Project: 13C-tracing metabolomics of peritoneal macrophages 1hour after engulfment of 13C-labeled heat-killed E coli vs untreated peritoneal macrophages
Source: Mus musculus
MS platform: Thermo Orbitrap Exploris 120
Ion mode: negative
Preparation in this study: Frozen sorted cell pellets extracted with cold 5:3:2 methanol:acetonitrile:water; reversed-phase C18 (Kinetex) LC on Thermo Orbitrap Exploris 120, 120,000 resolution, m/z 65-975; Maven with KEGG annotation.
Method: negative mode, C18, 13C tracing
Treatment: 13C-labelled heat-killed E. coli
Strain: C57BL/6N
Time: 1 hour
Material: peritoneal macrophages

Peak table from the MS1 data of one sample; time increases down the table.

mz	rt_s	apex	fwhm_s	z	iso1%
609.329	115	7.8e5	1	-	-
283.155	115	6.1e5	7	-	-
239.129	115	4.3e5	4	-	-
211.134	115	3.7e5	8	-	-
209.155	115	3.7e5	2	-	-
531.272	115	3.7e5	1	-	-
279.124	115	3.6e5	4	-	-
163.076	115	1.5e5	3	-	-
483.223	115	1.1e5	2	-	-
201.113	115	4.2e5	5	-	-
347.207	115	4.2e5	4	-	-
427.197	115	3.9e5	11	-	-
496.268	115	3.3e5	1	-	-
287.223	115	3.1e5	6	-	-
396.146	115	3.0e5	2	1	42
139.076	115	3.0e5	4	-	-
531.245	115	1.7e5	6	-	-
571.289	115	1.7e5	1	-	-
273.207	115	1.6e5	9	-	-
379.156	115	9.4e5	3	-	-
77.792	115	9.3e5	2	-	-
203.082	115	9.2e5	10	-	-
287.186	115	8.5e5	3	-	-
719.442	115	6.3e5	2	1	42
507.273	115	5.7e5	2	-	-
597.305	115	5.0e5	2	-	-
443.229	115	4.4e5	12	-	-
695.350	115	4.3e5	2	1	49
332.174	115	3.5e5	2	-	-
397.187	115	3.1e5	13	-	-
234.820	115	2.7e5	2	-	-
150.002	115	2.4e5	2	-	-
323.150	115	2.4e5	8	-	-
77.792	115	2.2e5	2	-	-
249.113	115	1.6e5	2	-	-
405.213	115	6.3e5	3	-	-
269.103	115	5.4e5	2	-	-
409.100	115	4.5e5	1	-	-
281.139	115	3.9e5	4	-	-
471.224	115	3.5e5	6	-	-
473.276	115	3.1e5	5	-	-
540.331	115	2.9e5	2	-	-
172.040	115	2.4e5	1	-	-
474.243	115	1.9e5	5	-	-
137.892	115	1.9e5	4	-	-
463.255	115	1.4e5	3	-	-
141.092	115	1.4e5	6	-	-
98.025	115	1.3e5	2	-	-
413.218	116	4.4e5	12	-	-
457.208	116	3.4e5	9	-	-
519.281	116	1.5e5	3	-	-
355.176	116	6.7e5	9	-	-
557.288	116	4.8e5	1	-	-
305.216	116	4.4e5	2	-	-
369.192	116	4.3e5	9	-	-
517.266	116	2.7e5	12	-	-
483.273	116	2.1e5	1	-	-
529.266	116	2.1e5	14	-	-
469.208	116	1.9e5	6	-	-
237.150	116	1.9e5	3	-	-
459.187	116	1.3e5	2	-	-
255.160	116	9.3e5	3	-	-
337.184	116	8.0e5	2	-	-
197.118	116	7.2e5	2	-	-
329.233	116	6.2e5	2	-	-
211.036	116	4.8e5	2	-	-
339.182	116	3.8e5	5	-	-
177.092	116	3.6e5	3	-	-
427.234	116	3.2e5	11	-	-
383.208	116	3.1e5	9	-	-
331.213	116	2.0e5	7	-	-
531.318	116	1.6e5	2	-	-
447.260	116	1.4e5	2	-	-
421.227	117	1.1e6	2	-	-
709.366	117	4.8e5	2	1	57
337.166	117	2.1e5	7	-	-
179.108	117	1.8e5	3	-	-
68.996	117	1.8e5	9	-	-
362.281	117	1.6e5	2	-	-
81.296	117	8.0e5	1	-	-
673.358	117	5.4e5	1	1	52
455.229	117	2.6e5	9	-	-
410.162	117	2.2e5	1	-	-
381.192	117	2.0e5	7	-	-
153.092	117	1.8e5	6	-	-
277.145	117	1.0e6	2	-	-
441.253	117	1.0e6	2	-	-
407.187	117	9.6e5	2	1	21
543.445	117	7.7e5	2	1	33
323.190	117	7.7e5	2	-	-
733.457	117	5.8e5	2	1	44
345.228	117	4.9e5	3	-	-
403.234	117	4.7e5	13	-	-
454.353	117	3.8e5	1	-	-
559.304	117	3.7e5	1	-	-
609.214	117	3.4e5	1	-	-
763.592	117	3.3e5	7	-	-
485.239	117	3.0e5	12	-	-
543.281	117	3.0e5	7	-	-
469.244	117	2.2e5	14	-	-
